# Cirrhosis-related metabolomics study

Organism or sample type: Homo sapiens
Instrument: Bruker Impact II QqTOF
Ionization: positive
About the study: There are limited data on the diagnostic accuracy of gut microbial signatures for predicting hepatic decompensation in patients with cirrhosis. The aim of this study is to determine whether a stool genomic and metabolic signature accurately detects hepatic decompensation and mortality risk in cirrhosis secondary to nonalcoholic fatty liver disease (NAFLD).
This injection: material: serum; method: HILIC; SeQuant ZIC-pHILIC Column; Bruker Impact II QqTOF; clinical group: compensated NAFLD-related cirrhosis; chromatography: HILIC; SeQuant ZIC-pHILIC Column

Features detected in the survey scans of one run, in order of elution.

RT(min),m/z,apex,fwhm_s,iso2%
9.30,806.571,1.1e3,18,-
9.30,689.562,1.1e3,41,-
9.30,279.101,9.4e2,12,-
9.30,744.558,4.1e2,21,-
9.35,732.554,1.3e3,21,-
9.35,868.374,1.3e3,12,-
9.35,128.071,6.1e2,21,-
9.35,734.563,5.4e2,41,-
9.40,731.604,2.1e3,27,-
9.40,701.559,2.0e3,53,-
9.40,144.066,1.5e3,30,-
9.40,808.584,1.3e3,36,-
9.40,367.150,1.0e3,12,-
9.40,229.118,1.0e3,15,-
9.40,676.546,9.2e2,51,-
9.40,215.140,8.2e2,12,-
9.40,780.548,7.6e2,39,-
9.40,811.666,7.5e2,24,-
9.40,813.680,7.3e2,33,-
9.45,146.082,2.3e3,12,-
9.45,400.342,1.7e3,9,-
9.45,426.359,1.2e3,21,-
9.45,809.589,1.1e3,24,-
9.45,154.054,7.3e2,12,-
9.50,241.155,2.2e3,12,-
9.50,160.097,1.5e3,12,-
9.50,684.812,8.9e2,15,-
9.55,284.331,1.9e3,12,-
9.55,164.064,1.9e3,15,-
9.55,86.060,1.1e3,18,-
9.55,616.178,1.1e3,27,-
9.60,756.845,2.0e3,15,-
9.60,143.118,2.0e3,24,-
9.60,211.099,9.7e2,27,-
9.70,136.049,2.2e3,12,-
9.70,300.277,1.4e3,32,-
9.75,219.026,8.3e2,26,-
9.75,69.034,8.0e2,33,-
9.80,152.038,1.8e3,12,-
9.80,282.086,1.3e3,12,-
